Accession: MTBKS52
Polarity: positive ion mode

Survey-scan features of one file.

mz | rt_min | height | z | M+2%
139.994 | 7.04 | 2.0e1 | - | -
154.988 | 7.05 | 2.0e1 | - | -
130.010 | 7.05 | 1.8e1 | - | -
115.971 | 7.05 | 1.6e1 | - | -
839.199 | 7.05 | 1.3e1 | - | -
601.275 | 7.06 | 1.8e1 | - | -
143.042 | 7.07 | 1.1e1 | - | -
714.021 | 7.08 | 3.2e1 | - | -
110.023 | 7.09 | 2.3e1 | - | -
100.513 | 7.10 | 1.5e1 | - | -
182.957 | 7.10 | 1.3e1 | - | -
171.989 | 7.11 | 1.1e1 | - | -
139.987 | 7.11 | 9.7e0 | - | -
559.247 | 7.12 | 1.5e1 | - | -
177.126 | 7.14 | 4.9e1 | - | -
301.060 | 7.14 | 2.9e1 | - | -
475.307 | 7.14 | 1.8e1 | - | -
908.221 | 7.14 | 1.7e1 | - | -
109.103 | 7.14 | 9.1e0 | - | -
235.164 | 7.15 | 5.3e1 | - | -
680.398 | 7.15 | 5.2e1 | - | -
267.058 | 7.15 | 4.2e1 | - | -
133.105 | 7.15 | 2.9e1 | - | -
308.068 | 7.15 | 1.6e1 | - | -
375.269 | 7.15 | 1.3e1 | - | -
160.122 | 7.15 | 1.1e1 | - | -
173.129 | 7.15 | 1.0e1 | - | -
365.124 | 7.15 | 5.8e1 | - | -
360.258 | 7.15 | 5.3e1 | - | -
708.320 | 7.15 | 4.7e1 | - | -
1092.438 | 7.15 | 3.6e1 | - | -
695.360 | 7.15 | 3.3e1 | - | -
135.122 | 7.15 | 2.7e1 | - | -
764.239 | 7.15 | 1.5e1 | - | -
107.090 | 7.15 | 1.4e1 | - | -
663.349 | 7.15 | 1.3e1 | - | -
374.276 | 7.16 | 5.3e1 | - | -
311.209 | 7.16 | 5.2e1 | - | -
159.120 | 7.16 | 5.0e1 | - | -
167.145 | 7.16 | 2.4e1 | - | -
594.243 | 7.16 | 2.0e1 | - | -
488.317 | 7.16 | 1.5e1 | - | -
701.353 | 7.16 | 1.2e1 | - | -
368.175 | 7.16 | 1.0e1 | - | -
565.280 | 7.16 | 9.1e0 | - | -
346.244 | 7.17 | 4.8e1 | 1 | -
683.371 | 7.17 | 1.8e1 | - | -
307.076 | 7.18 | 4.5e1 | - | -
557.135 | 7.18 | 4.4e1 | - | -
171.106 | 7.18 | 2.3e1 | - | -
258.181 | 7.18 | 1.1e1 | - | -
361.266 | 7.19 | 1.6e1 | - | -
125.099 | 7.19 | 1.1e1 | - | -
386.133 | 7.20 | 2.1e1 | - | -
154.987 | 7.20 | 1.0e1 | - | -
297.208 | 7.20 | 3.3e1 | - | -
675.176 | 7.20 | 1.8e1 | - | -
497.115 | 7.21 | 5.4e1 | - | -
102.020 | 7.21 | 1.2e1 | - | -
128.957 | 7.22 | 4.0e1 | - | -
115.967 | 7.24 | 1.1e1 | - | -
186.954 | 7.25 | 4.1e1 | - | -
128.955 | 7.26 | 5.3e1 | - | -
117.963 | 7.26 | 1.0e1 | - | -
145.934 | 7.26 | 1.7e1 | - | -
159.966 | 7.26 | 1.5e1 | - | -
169.979 | 7.27 | 1.6e1 | - | -
549.100 | 7.30 | 1.1e1 | - | -
110.023 | 7.31 | 2.6e1 | - | -
171.991 | 7.31 | 1.7e1 | - | -
130.970 | 7.32 | 6.0e1 | - | -
111.989 | 7.32 | 2.7e1 | - | -
100.516 | 7.32 | 1.6e1 | - | -
141.963 | 7.33 | 4.5e1 | - | -
158.004 | 7.36 | 3.3e1 | - | -
102.013 | 7.36 | 1.0e1 | - | -
226.177 | 7.37 | 4.4e1 | - | -
111.986 | 7.38 | 2.4e1 | - | -
130.013 | 7.38 | 2.3e1 | - | -
186.956 | 7.39 | 4.4e1 | - | -
401.158 | 7.41 | 1.4e1 | - | -
171.990 | 7.41 | 1.2e1 | - | -
599.131 | 7.44 | 1.0e1 | - | -
154.995 | 7.45 | 1.7e1 | - | -
184.982 | 7.47 | 1.7e1 | - | -
100.513 | 7.47 | 1.5e1 | - | -
111.526 | 7.47 | 1.3e1 | - | -
130.012 | 7.47 | 1.9e1 | - | -
115.968 | 7.49 | 1.9e1 | - | -
323.069 | 7.51 | 5.3e1 | - | -
283.056 | 7.51 | 3.0e1 | - | -
238.057 | 7.52 | 4.2e1 | 1 | -
141.965 | 7.52 | 3.7e1 | - | -
285.060 | 7.52 | 3.0e1 | - | -
510.155 | 7.52 | 1.9e1 | - | -
158.004 | 7.53 | 3.7e1 | - | -
211.127 | 7.53 | 2.3e1 | - | -
123.124 | 7.53 | 1.3e1 | - | -
156.970 | 7.53 | 1.1e1 | - | -
147.119 | 7.54 | 5.3e1 | 1 | -
770.264 | 7.56 | 1.2e1 | - | -
348.261 | 7.57 | 5.1e1 | - | -
613.259 | 7.57 | 3.3e1 | - | -
1097.456 | 7.57 | 3.2e1 | - | -
401.191 | 7.57 | 2.5e1 | - | -
143.960 | 7.57 | 1.0e1 | - | -
712.340 | 7.58 | 5.7e1 | - | -
196.141 | 7.58 | 5.4e1 | - | -
376.288 | 7.58 | 5.0e1 | - | -
625.423 | 7.58 | 3.1e1 | - | -
696.341 | 7.58 | 2.3e1 | - | -
313.231 | 7.58 | 2.3e1 | - | -
125.101 | 7.58 | 1.4e1 | - | -
111.981 | 7.58 | 1.3e1 | - | -
489.325 | 7.58 | 5.1e1 | - | -
267.056 | 7.58 | 3.9e1 | - | -
150.135 | 7.58 | 3.2e1 | - | -
259.198 | 7.58 | 2.8e1 | - | -
177.124 | 7.59 | 6.4e1 | - | -
301.241 | 7.59 | 5.2e1 | 1 | -
171.098 | 7.59 | 3.1e1 | - | -
713.361 | 7.59 | 2.9e1 | - | -
1100.481 | 7.59 | 2.0e1 | - | -
463.279 | 7.59 | 1.3e1 | - | -
1068.510 | 7.59 | 1.3e1 | - | -
167.144 | 7.60 | 3.3e1 | - | -
151.110 | 7.60 | 2.3e1 | - | -
779.247 | 7.60 | 1.2e1 | - | -
722.349 | 7.60 | 1.0e1 | - | -
482.289 | 7.61 | 2.0e1 | - | -
349.256 | 7.61 | 1.5e1 | - | -
171.106 | 7.62 | 2.4e1 | - | -
736.319 | 7.62 | 1.7e1 | - | -
363.274 | 7.63 | 1.4e1 | - | -
186.962 | 7.64 | 3.0e1 | - | -
599.280 | 7.65 | 5.9e1 | - | -
720.293 | 7.66 | 2.1e1 | - | -
237.140 | 7.68 | 6.2e1 | - | -
487.212 | 7.68 | 4.9e1 | - | -
105.074 | 7.68 | 3.1e1 | - | -
215.162 | 7.68 | 1.7e1 | - | -
111.080 | 7.68 | 1.1e1 | - | -
141.097 | 7.68 | 1.1e1 | - | -
119.090 | 7.69 | 6.6e1 | 1 | -
137.134 | 7.69 | 5.4e1 | 1 | -
133.103 | 7.69 | 4.9e1 | - | -
135.120 | 7.69 | 4.6e1 | - | -
750.264 | 7.69 | 4.3e1 | - | -
480.213 | 7.69 | 4.2e1 | - | -
751.255 | 7.69 | 1.9e1 | - | -
718.310 | 7.69 | 1.8e1 | - | -
137.097 | 7.69 | 1.6e1 | - | -
107.091 | 7.69 | 1.3e1 | - | -
113.099 | 7.69 | 9.6e0 | - | -
267.107 | 7.69 | 3.8e1 | - | -
109.106 | 7.69 | 1.9e1 | - | -
761.242 | 7.69 | 1.5e1 | - | -
748.226 | 7.69 | 9.1e0 | - | -
273.075 | 7.70 | 4.6e1 | - | -
121.105 | 7.70 | 3.2e1 | - | -
154.991 | 7.70 | 1.2e1 | - | -
237.144 | 7.71 | 4.9e1 | - | -
130.011 | 7.74 | 1.2e1 | - | -
184.979 | 7.75 | 1.2e1 | - | -
145.931 | 7.78 | 9.1e0 | - | -
110.020 | 7.79 | 1.8e1 | - | -
169.981 | 7.79 | 1.1e1 | - | -
128.955 | 7.80 | 6.7e1 | - | -
158.005 | 7.80 | 3.6e1 | - | -
112.020 | 7.80 | 4.3e1 | - | -
184.986 | 7.80 | 1.0e1 | - | -
139.990 | 7.81 | 1.8e1 | - | -
112.962 | 7.81 | 1.4e1 | - | -
111.526 | 7.81 | 1.2e1 | - | -
114.976 | 7.81 | 1.2e1 | - | -
141.965 | 7.82 | 3.5e1 | - | -
156.974 | 7.82 | 1.2e1 | - | -
186.958 | 7.85 | 5.0e1 | - | -
110.022 | 7.86 | 2.5e1 | - | -
112.525 | 7.86 | 9.1e0 | - | -
184.982 | 7.86 | 1.5e1 | - | -
112.959 | 7.88 | 1.6e1 | - | -
682.226 | 7.91 | 3.7e1 | - | -
576.148 | 7.91 | 1.9e1 | - | -
111.522 | 7.91 | 1.2e1 | - | -
602.317 | 7.91 | 5.1e1 | - | -
139.994 | 7.91 | 1.5e1 | - | -
679.221 | 7.92 | 3.1e1 | - | -
283.234 | 7.93 | 5.6e1 | - | -
506.249 | 7.93 | 1.4e1 | - | -
127.046 | 7.93 | 1.3e1 | - | -
1187.578 | 7.93 | 9.1e0 | - | -
257.219 | 7.94 | 6.6e1 | - | -
566.273 | 7.94 | 2.6e1 | - | -
312.110 | 7.94 | 1.6e1 | - | -
1223.437 | 7.94 | 1.3e1 | - | -
299.226 | 7.95 | 5.2e1 | - | -
273.206 | 7.95 | 1.8e1 | - | -
547.253 | 7.96 | 5.4e1 | - | -
283.229 | 7.96 | 5.3e1 | - | -
636.184 | 7.96 | 4.6e1 | - | -
529.246 | 7.96 | 2.6e1 | - | -
102.016 | 7.96 | 2.0e1 | - | -
231.046 | 7.96 | 1.6e1 | - | -
485.264 | 7.97 | 3.8e1 | - | -
637.197 | 7.97 | 3.0e1 | - | -
258.223 | 7.97 | 1.4e1 | - | -
154.984 | 7.98 | 2.0e1 | - | -
139.989 | 7.99 | 1.3e1 | - | -
485.263 | 8.03 | 1.1e1 | - | -
182.983 | 8.04 | 1.1e1 | - | -
680.208 | 8.04 | 1.1e1 | - | -
602.320 | 8.05 | 1.2e1 | - | -
130.013 | 8.06 | 1.8e1 | - | -
130.971 | 8.07 | 6.3e1 | - | -
114.972 | 8.09 | 9.8e0 | - | -
299.233 | 8.10 | 1.6e1 | - | -
112.524 | 8.11 | 9.1e0 | - | -
111.989 | 8.13 | 2.7e1 | - | -
149.027 | 8.13 | 2.2e1 | - | -
184.976 | 8.14 | 1.4e1 | - | -
128.952 | 8.15 | 4.8e1 | - | -
130.971 | 8.19 | 6.5e1 | - | -
111.526 | 8.19 | 1.5e1 | - | -
154.984 | 8.19 | 1.8e1 | - | -
143.960 | 8.20 | 1.2e1 | - | -
102.016 | 8.21 | 1.3e1 | - | -
112.524 | 8.22 | 1.1e1 | - | -
158.003 | 8.23 | 3.9e1 | - | -
111.986 | 8.23 | 2.0e1 | - | -
139.984 | 8.28 | 1.4e1 | - | -
228.190 | 8.29 | 6.3e1 | - | -
186.958 | 8.29 | 5.0e1 | - | -
141.964 | 8.29 | 4.5e1 | - | -
159.966 | 8.29 | 1.6e1 | - | -
211.171 | 8.29 | 1.1e1 | - | -
111.984 | 8.30 | 1.8e1 | - | -
182.978 | 8.30 | 1.6e1 | - | -
117.960 | 8.30 | 1.1e1 | - | -
111.524 | 8.32 | 1.2e1 | - | -
193.154 | 8.33 | 1.7e1 | - | -
143.964 | 8.33 | 1.6e1 | - | -
158.004 | 8.34 | 3.7e1 | - | -
114.974 | 8.35 | 1.0e1 | - | -
112.519 | 8.35 | 1.0e1 | - | -
113.024 | 8.38 | 9.1e0 | - | -
184.983 | 8.40 | 1.6e1 | - | -
366.136 | 8.40 | 1.5e1 | - | -
130.012 | 8.44 | 1.9e1 | - | -
102.018 | 8.44 | 1.5e1 | - | -
171.991 | 8.45 | 1.9e1 | - | -
353.202 | 8.46 | 1.2e1 | - | -
141.002 | 8.46 | 1.2e1 | - | -
145.928 | 8.47 | 1.0e1 | - | -
186.954 | 8.49 | 4.6e1 | - | -
158.004 | 8.49 | 3.3e1 | - | -
182.983 | 8.49 | 1.4e1 | - | -
115.969 | 8.51 | 2.0e1 | - | -
223.057 | 8.51 | 1.4e1 | - | -
271.173 | 8.51 | 1.0e1 | - | -
497.268 | 8.52 | 1.1e1 | - | -
143.961 | 8.53 | 1.8e1 | - | -
114.972 | 8.53 | 1.1e1 | - | -
102.023 | 8.54 | 1.3e1 | - | -
171.995 | 8.56 | 1.9e1 | - | -
503.200 | 8.57 | 1.6e1 | - | -
184.988 | 8.57 | 1.5e1 | - | -
113.969 | 8.57 | 6.4e1 | - | -
130.969 | 8.60 | 5.3e1 | - | -
154.988 | 8.60 | 2.0e1 | - | -
111.989 | 8.61 | 2.5e1 | - | -
112.961 | 8.61 | 1.6e1 | - | -
241.883 | 8.61 | 1.4e1 | - | -
141.961 | 8.62 | 4.1e1 | - | -
111.521 | 8.63 | 1.3e1 | - | -
139.994 | 8.64 | 2.1e1 | - | -
265.098 | 8.65 | 3.7e1 | - | -
169.977 | 8.65 | 1.7e1 | - | -
143.040 | 8.65 | 1.0e1 | - | -
140.996 | 8.68 | 9.3e0 | - | -
100.514 | 8.69 | 2.0e1 | - | -
145.929 | 8.71 | 1.2e1 | - | -
241.880 | 8.72 | 1.4e1 | - | -
102.020 | 8.72 | 1.2e1 | - | -
111.523 | 8.73 | 1.7e1 | - | -
112.962 | 8.73 | 1.2e1 | - | -
241.875 | 8.75 | 1.4e1 | - | -
111.988 | 8.78 | 2.2e1 | - | -
154.986 | 8.78 | 2.0e1 | - | -
110.022 | 8.80 | 3.3e1 | - | -
230.242 | 8.80 | 1.7e1 | - | -
130.971 | 8.81 | 4.8e1 | - | -
141.964 | 8.82 | 4.4e1 | - | -
274.271 | 8.83 | 9.1e0 | - | -
139.991 | 8.84 | 1.7e1 | - | -
143.048 | 8.84 | 1.1e1 | - | -
221.153 | 8.86 | 1.2e1 | - | -
115.968 | 8.88 | 2.1e1 | - | -
158.005 | 8.90 | 3.5e1 | - | -
171.995 | 8.90 | 1.4e1 | - | -
518.294 | 8.90 | 1.2e1 | - | -
288.282 | 8.90 | 1.9e1 | - | -
111.525 | 8.91 | 1.9e1 | - | -
182.956 | 8.92 | 9.8e0 | - | -
115.971 | 8.93 | 1.9e1 | - | -
139.994 | 8.93 | 1.7e1 | - | -
130.970 | 8.95 | 5.4e1 | - | -
241.885 | 8.95 | 1.4e1 | - | -
154.983 | 8.96 | 1.5e1 | - | -
112.961 | 8.96 | 1.3e1 | - | -
141.959 | 8.97 | 3.4e1 | - | -
159.965 | 8.97 | 1.3e1 | - | -
113.018 | 8.97 | 1.0e1 | - | -
165.987 | 8.98 | 1.0e1 | - | -
112.021 | 9.01 | 4.4e1 | - | -
130.973 | 9.01 | 4.5e1 | - | -
141.963 | 9.03 | 3.7e1 | - | -
100.513 | 9.04 | 2.0e1 | - | -
154.988 | 9.05 | 1.5e1 | - | -
139.990 | 9.06 | 1.9e1 | - | -
158.007 | 9.06 | 2.8e1 | - | -
143.965 | 9.06 | 1.5e1 | - | -
321.031 | 9.08 | 1.7e1 | - | -
102.098 | 9.08 | 1.2e1 | - | -
486.077 | 9.09 | 5.8e1 | 1 | -
471.227 | 9.09 | 1.0e1 | - | -
112.521 | 9.09 | 9.1e0 | - | -
811.242 | 9.10 | 1.4e1 | - | -
489.076 | 9.11 | 2.5e1 | - | -
147.065 | 9.11 | 2.0e1 | - | -
115.968 | 9.12 | 1.7e1 | - | -
156.970 | 9.12 | 1.0e1 | - | -
154.983 | 9.12 | 1.4e1 | - | -
288.283 | 9.14 | 4.2e1 | - | -
112.961 | 9.14 | 1.3e1 | - | -
289.283 | 9.14 | 1.0e1 | - | -
145.936 | 9.15 | 1.2e1 | - | -
110.024 | 9.16 | 2.5e1 | - | -
130.971 | 9.17 | 5.4e1 | - | -
186.957 | 9.17 | 3.7e1 | - | -
486.076 | 9.17 | 1.7e1 | - | -
143.958 | 9.17 | 1.5e1 | - | -
184.977 | 9.18 | 2.0e1 | - | -
791.348 | 9.19 | 1.5e1 | - | -
241.886 | 9.19 | 1.4e1 | - | -
139.988 | 9.20 | 1.4e1 | - | -
258.882 | 9.21 | 1.0e1 | - | -
277.171 | 9.22 | 2.5e1 | - | -
141.965 | 9.23 | 5.0e1 | - | -
288.276 | 9.23 | 3.5e1 | - | -
128.955 | 9.24 | 4.6e1 | - | -
171.993 | 9.24 | 1.5e1 | - | -
139.991 | 9.26 | 2.2e1 | - | -
186.955 | 9.30 | 4.3e1 | - | -
182.978 | 9.30 | 1.7e1 | - | -
145.930 | 9.32 | 1.2e1 | - | -
112.020 | 9.33 | 4.6e1 | - | -
110.021 | 9.34 | 2.3e1 | - | -
112.522 | 9.35 | 1.2e1 | - | -
159.965 | 9.36 | 9.3e0 | - | -
128.960 | 9.37 | 3.8e1 | - | -
169.980 | 9.37 | 1.5e1 | - | -
111.525 | 9.38 | 2.1e1 | - | -
158.003 | 9.39 | 3.4e1 | - | -
156.976 | 9.39 | 1.6e1 | - | -
100.019 | 9.39 | 1.0e1 | - | -
141.005 | 9.39 | 9.1e0 | - | -
130.012 | 9.40 | 1.6e1 | - | -
112.968 | 9.41 | 1.1e1 | - | -
112.019 | 9.43 | 4.8e1 | - | -
186.955 | 9.43 | 3.6e1 | - | -
102.020 | 9.43 | 1.4e1 | - | -
102.014 | 9.44 | 1.2e1 | - | -
113.021 | 9.44 | 1.1e1 | - | -
165.994 | 9.44 | 1.0e1 | - | -
130.008 | 9.45 | 1.4e1 | - | -
100.514 | 9.47 | 2.3e1 | - | -
117.961 | 9.48 | 9.1e0 | - | -
159.967 | 9.50 | 1.1e1 | - | -
115.969 | 9.50 | 1.8e1 | - | -
139.990 | 9.51 | 2.3e1 | - | -
171.993 | 9.51 | 1.3e1 | - | -
114.972 | 9.51 | 9.8e0 | - | -
111.985 | 9.53 | 2.1e1 | - | -
130.011 | 9.53 | 1.9e1 | - | -
141.962 | 9.54 | 3.3e1 | - | -
154.988 | 9.55 | 2.0e1 | - | -
128.956 | 9.56 | 4.4e1 | - | -
171.990 | 9.56 | 1.5e1 | - | -
153.984 | 9.57 | 1.1e1 | - | -
143.965 | 9.59 | 1.2e1 | - | -
112.021 | 9.60 | 5.1e1 | - | -
112.965 | 9.60 | 1.4e1 | - | -
115.964 | 9.60 | 1.4e1 | - | -
130.015 | 9.61 | 2.1e1 | - | -
142.968 | 9.61 | 1.0e1 | - | -
113.969 | 9.63 | 5.6e1 | - | -
112.018 | 9.63 | 4.8e1 | - | -
111.525 | 9.63 | 1.7e1 | - | -
156.994 | 9.63 | 1.2e1 | - | -
